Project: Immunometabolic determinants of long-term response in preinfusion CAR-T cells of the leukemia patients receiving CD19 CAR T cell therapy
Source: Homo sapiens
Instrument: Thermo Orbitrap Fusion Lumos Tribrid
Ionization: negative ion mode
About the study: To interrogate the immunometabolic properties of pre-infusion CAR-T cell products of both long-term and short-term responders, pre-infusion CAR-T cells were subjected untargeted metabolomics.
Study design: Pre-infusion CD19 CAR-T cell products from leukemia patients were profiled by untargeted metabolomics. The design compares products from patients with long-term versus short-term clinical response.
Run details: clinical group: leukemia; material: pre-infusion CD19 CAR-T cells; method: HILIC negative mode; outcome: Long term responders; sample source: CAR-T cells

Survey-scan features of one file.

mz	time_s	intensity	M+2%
202.0898	296	2.2e5	-
201.6828	298	4.6e4	-
403.8951	298	3.0e4	-
125.9000	299	2.8e4	-
202.0643	300	2.0e5	-
302.0548	300	5.8e4	-
202.0612	301	1.2e5	-
336.8985	301	1.1e5	-
398.1235	301	5.7e4	-
173.9575	302	7.1e4	-
293.8909	302	3.8e4	-
452.2783	302	3.0e4	-
178.9837	302	3.0e4	-
233.9242	302	8.9e4	-
300.9680	302	6.6e4	-
270.9258	302	3.3e4	-
115.0400	303	2.6e5	-
201.8485	303	4.1e4	-
202.0901	303	2.7e5	-
174.9545	303	5.6e4	-
156.9908	303	4.9e4	-
370.8687	304	4.6e4	-
258.9576	304	3.8e4	-
197.8526	304	2.1e5	-
292.8914	304	2.0e5	-
195.8554	304	1.8e5	-
310.9020	304	1.0e5	-
199.8504	304	9.8e4	-
234.9213	304	6.8e4	-
334.9384	304	6.7e4	-
314.9281	304	6.2e4	-
257.9605	304	4.8e4	-
280.9972	304	4.4e4	-
202.0410	304	3.4e4	-
197.9940	304	3.1e4	-
374.8949	304	3.0e4	-
288.8986	304	2.9e4	-
196.9946	305	2.9e5	-
146.9660	305	2.5e5	-
254.9609	305	5.1e4	-
316.9817	305	4.5e4	-
245.8947	305	3.8e4	-
186.9335	305	3.0e4	-
294.8883	305	2.8e4	-
115.0400	305	2.6e5	-
154.9474	305	1.6e5	-
243.8992	305	8.1e4	-
292.9457	305	7.1e4	-
221.0306	305	5.6e4	-
258.9209	305	5.2e4	-
201.6865	306	4.7e4	-
187.8611	306	1.7e5	-
189.8580	306	8.2e4	-
214.8797	306	7.9e4	-
236.9528	306	7.0e4	-
216.8803	306	5.7e4	-
225.9265	306	4.4e4	-
218.8765	306	3.7e4	-
140.9862	306	2.7e4	-
194.9060	307	2.8e5	-
213.8796	307	2.4e5	-
315.8333	307	1.7e5	-
202.0612	307	1.6e5	-
177.9031	307	1.1e5	-
317.8304	307	9.6e4	-
215.8767	307	9.1e4	-
321.9036	307	6.0e4	-
176.8259	307	5.4e4	-
202.0365	307	5.4e4	-
195.9062	307	4.4e4	-
125.8999	307	3.3e4	-
219.8453	308	3.1e5	-
261.8922	308	2.6e5	-
263.8893	308	2.0e5	-
221.8423	308	1.9e5	-
256.8219	308	1.7e5	-
258.8188	308	1.6e5	-
160.9355	308	1.6e5	-
166.1325	308	1.5e5	-
253.8267	308	1.3e5	-
119.9470	308	1.2e5	-
297.8691	308	1.1e5	-
261.8131	308	9.0e4	-
232.8536	308	8.9e4	-
299.8660	308	8.8e4	-
169.8340	308	6.3e4	-
238.9127	308	6.0e4	-
167.8365	308	5.8e4	-
330.9189	308	5.3e4	-
121.9440	308	4.8e4	-
192.9587	308	4.4e4	-
196.8772	308	4.3e4	-
198.9083	308	4.2e4	-
277.0828	308	4.0e4	-
193.8543	308	3.8e4	-
223.8394	308	3.3e4	-
301.8631	308	3.2e4	-
316.8902	308	3.0e4	-
202.0643	308	3.1e5	-
198.9548	308	1.7e5	-
174.9642	308	1.3e5	-
202.0963	308	1.0e5	-
209.9487	308	9.6e4	-
171.8886	308	9.4e4	-
276.9777	308	8.1e4	-
252.9415	308	7.7e4	-
292.0608	308	5.9e4	-
398.1043	308	5.5e4	-
266.9242	308	4.8e4	-
173.8857	308	4.5e4	-
203.0818	308	4.2e4	-
260.8160	308	3.8e4	-
222.9908	308	3.8e4	-
217.0115	308	3.7e4	-
442.1419	308	3.5e4	-
231.0874	308	3.5e4	-
156.8658	308	3.3e4	-
278.9749	308	2.9e4	-
241.0015	308	2.7e4	-
89.8136	308	2.7e4	-
155.8657	309	2.5e5	-
275.0358	309	2.2e5	-
166.8356	309	2.1e5	-
260.0709	309	1.9e5	-
371.1046	309	1.6e5	-
172.8424	309	1.3e5	-
191.0198	309	1.2e5	-
157.0367	309	9.8e4	-
213.0169	309	9.7e4	-
189.8615	309	8.4e4	-
193.8154	309	8.0e4	-
168.9142	309	7.8e4	-
191.8581	309	7.8e4	-
277.0328	309	7.5e4	-
161.8423	309	7.3e4	-
182.9300	309	7.2e4	-
184.9380	309	7.2e4	-
168.8323	309	7.1e4	-
195.0450	309	6.9e4	-
202.4742	309	6.7e4	-
201.6824	309	6.5e4	-
159.8452	309	6.2e4	-
281.0695	309	6.2e4	-
163.8398	309	5.9e4	-
342.0779	309	5.8e4	-
217.8580	309	5.6e4	-
151.0262	309	5.5e4	-
469.1414	309	5.3e4	-
154.8687	309	5.1e4	-
300.0674	309	5.1e4	-
166.0179	309	4.7e4	-
176.9612	309	4.6e4	-
110.8991	309	4.6e4	-
321.0647	309	4.5e4	-
373.1017	309	4.3e4	-
265.0375	309	4.3e4	-
157.8628	309	4.1e4	-
202.1055	309	4.1e4	-
201.3521	309	3.9e4	-
335.0805	309	3.9e4	-
178.2927	309	3.6e4	-
165.8372	309	3.6e4	-
173.9679	309	3.6e4	-
176.8365	309	3.5e4	-
328.0625	309	3.2e4	-
301.0515	309	3.1e4	-
363.1118	309	3.0e4	-
184.9274	309	2.9e4	-
129.9944	309	2.9e4	-
217.0651	309	2.8e4	-
144.8697	309	2.2e5	-
146.8668	309	2.1e5	-
201.8030	309	1.7e5	-
202.0931	309	1.7e5	-
108.9020	309	8.8e4	-
148.8638	309	7.2e4	-
215.8606	309	6.1e4	-
96.9221	309	5.4e4	-
132.8679	309	5.3e4	-
170.9112	309	4.3e4	-
242.8799	309	4.0e4	-
134.8653	309	3.7e4	-
150.0422	309	3.1e4	-
128.9993	309	2.9e4	-
196.8115	309	2.8e4	-
219.8551	310	5.7e4	-
221.8522	310	4.9e4	-
116.0040	310	4.2e4	-
202.0578	311	4.7e4	-
118.0011	311	2.7e4	-
312.9085	316	4.4e4	-
276.9315	317	6.3e4	-
330.9190	317	7.6e4	44
202.0569	318	4.7e4	-
202.0891	318	1.1e5	-
116.0353	320	2.5e5	-
258.9209	320	5.6e4	-
115.0401	320	2.6e5	-
314.9054	321	2.9e4	-
202.0892	322	1.7e5	-
202.0994	323	5.5e4	-
166.1325	325	1.8e5	-
202.0899	325	1.8e5	-
267.0867	325	4.2e4	-
75.0106	325	2.7e4	-
116.9286	326	2.8e5	-
128.9992	326	2.4e5	-
130.9963	326	1.5e5	-
223.0288	326	1.3e5	-
225.0259	326	1.2e5	-
227.0231	326	3.5e4	-
167.0359	326	3.2e4	-
183.9995	326	2.7e4	-
135.0312	327	1.8e5	-
202.0573	327	6.6e4	-
268.0708	327	5.2e4	-
330.0691	327	3.0e4	-
116.9286	328	3.0e5	-
180.8597	328	3.6e4	-
72.9431	329	2.2e5	-
599.3201	329	3.0e4	-
91.0302	330	1.0e5	-
201.6856	330	4.0e4	-
129.0194	330	2.7e5	-
142.9729	331	2.1e5	-
106.9228	331	4.1e4	-
114.0027	331	3.6e4	-
127.9435	331	2.7e4	-
193.9792	332	8.3e4	-
144.9700	332	6.9e4	-
199.0364	332	6.4e4	-
197.0127	332	4.1e4	-
96.9876	332	3.8e4	-
140.9759	332	2.1e5	-
195.9764	332	1.1e5	-
94.9906	332	1.0e5	-
125.9464	332	8.3e4	-
197.9735	332	5.3e4	-
133.0143	332	3.7e4	-
87.9727	333	1.6e5	-
202.0580	333	4.9e4	-
144.9919	334	4.1e4	-
168.9894	334	2.8e4	-
108.9199	335	4.3e4	-
167.0462	335	3.2e4	-
174.0459	335	3.0e4	-
91.0302	336	9.3e4	-
120.0383	336	7.8e4	-
288.7784	336	2.9e4	-
197.9581	336	2.9e4	-
70.9461	337	2.8e5	-
89.9697	337	1.2e5	-
123.9494	337	8.0e4	-
106.0776	337	6.3e4	-
156.0303	337	5.9e4	-
132.0303	337	2.8e4	-
100.0405	337	2.7e4	-
77.0546	338	1.1e5	-
152.1169	338	5.1e4	-
144.0303	338	4.8e4	-
134.0361	338	3.1e4	-
131.0350	338	2.8e5	-
94.9806	338	2.2e5	-
130.9574	338	1.2e5	-
120.0605	338	1.1e5	-
105.0194	338	1.1e5	-
136.9912	338	8.1e4	-
133.0521	338	7.7e4	-
150.0675	338	5.3e4	-
94.9950	338	4.3e4	-
162.9825	338	4.2e4	-
136.0518	338	2.8e4	-
173.0819	339	8.9e4	-
142.0510	339	7.8e4	-
258.9209	339	5.0e4	-
276.9315	339	4.5e4	-
132.9544	339	4.2e4	-
159.0300	339	3.7e4	-
103.0037	339	1.9e5	-
74.0247	339	4.7e4	-
599.3211	339	3.1e4	-
202.0886	340	1.6e5	-
209.9339	340	9.0e4	-
187.0977	340	8.7e4	-
134.8990	340	3.8e4	-
75.0107	340	3.6e4	-
75.0102	340	3.5e4	-
212.9279	340	3.4e4	-
150.0422	340	2.9e5	-
219.8454	340	1.4e5	-
158.8467	340	6.2e4	-
186.0188	340	5.6e4	-
104.0100	340	5.0e4	-
164.8362	341	2.9e5	18
96.9696	341	1.9e5	-
78.9590	341	1.1e5	-
261.8923	341	1.0e5	-
157.0255	341	4.3e4	-
132.9464	341	3.9e4	-
116.0040	341	3.7e4	-
118.0010	341	2.7e4	-
132.9002	341	2.3e5	-
202.0644	341	2.1e5	-
201.8028	341	1.7e5	-
159.0663	341	1.5e5	-
108.9020	341	1.5e5	-
110.8991	341	1.1e5	-
171.0663	341	9.9e4	-
173.0455	341	6.8e4	-
193.8155	341	5.7e4	-
172.8305	341	5.1e4	-
219.8551	341	5.0e4	-
138.8901	341	3.8e4	-
170.0459	341	3.7e4	-
221.8522	341	3.6e4	-
281.0697	341	3.3e4	-
229.1080	341	3.1e4	-
151.8742	341	2.8e4	-
126.0310	341	2.7e4	-
194.9061	342	3.1e5	-
173.0042	342	2.2e5	-
202.0894	342	2.2e5	-
195.0450	342	1.2e5	-
174.8396	342	1.1e5	-
172.8425	342	9.0e4	-
170.8332	342	7.9e4	-
321.0647	342	7.5e4	-
154.8688	342	7.1e4	-
267.0541	342	7.0e4	-
295.0854	342	6.8e4	-
146.8668	342	6.6e4	-
442.1421	342	6.5e4	-
217.8580	342	6.2e4	-
242.1762	342	5.9e4	-
260.0709	342	5.8e4	-
157.8628	342	5.6e4	-
220.9709	342	5.4e4	-
144.8697	342	5.3e4	-
147.0300	342	5.2e4	-
363.0700	342	5.2e4	-
300.0674	342	5.0e4	-
231.0874	342	4.9e4	-
156.8658	342	4.5e4	-
221.1546	342	4.4e4	-
168.8363	342	4.4e4	-
265.0375	342	4.2e4	-
245.1031	342	4.0e4	-
309.1010	342	3.5e4	-
180.0165	342	3.3e4	-
228.1603	342	3.1e4	-
257.1032	342	2.9e4	-
444.1389	342	2.9e4	-
176.8366	342	2.8e4	-
318.0611	342	2.7e4	-
185.0570	342	2.7e4	-
135.9451	343	2.8e5	-
239.9054	343	2.6e5	64
275.0358	343	2.6e5	-
371.1046	343	2.2e5	35
293.1759	343	1.5e5	-
96.9221	343	1.5e5	-
91.0302	343	1.1e5	-
117.9287	343	1.1e5	-
215.0923	343	1.1e5	-
202.0608	343	1.1e5	-
277.0328	343	8.7e4	-
175.0013	343	8.5e4	-
268.8009	343	7.4e4	-
398.1043	343	7.1e4	-
184.9380	343	7.1e4	-
213.0170	343	6.6e4	-
215.8606	343	6.5e4	-
236.1054	343	6.1e4	-
335.0805	343	6.1e4	-
236.9529	343	5.5e4	-
129.9944	343	5.5e4	-
276.9778	343	5.2e4	-
170.0823	343	4.9e4	-
469.1415	343	4.6e4	-
540.1788	343	4.5e4	-
226.0213	343	4.4e4	-
202.1105	343	4.4e4	-
342.0781	343	4.4e4	-
217.1080	343	4.3e4	-
270.7980	343	4.3e4	-
328.0623	343	4.3e4	-
131.9915	343	4.3e4	-
266.8038	343	4.3e4	-
229.1555	343	4.2e4	-
171.0412	343	4.2e4	-
297.8691	343	4.0e4	-
299.8661	343	3.9e4	-
301.0514	343	3.9e4	-
242.8964	343	3.8e4	-
187.0612	343	3.8e4	-
363.1119	343	3.5e4	-
243.8997	343	3.4e4	-
154.8808	343	3.4e4	-
122.9758	343	2.9e4	-
175.0613	343	2.9e4	-
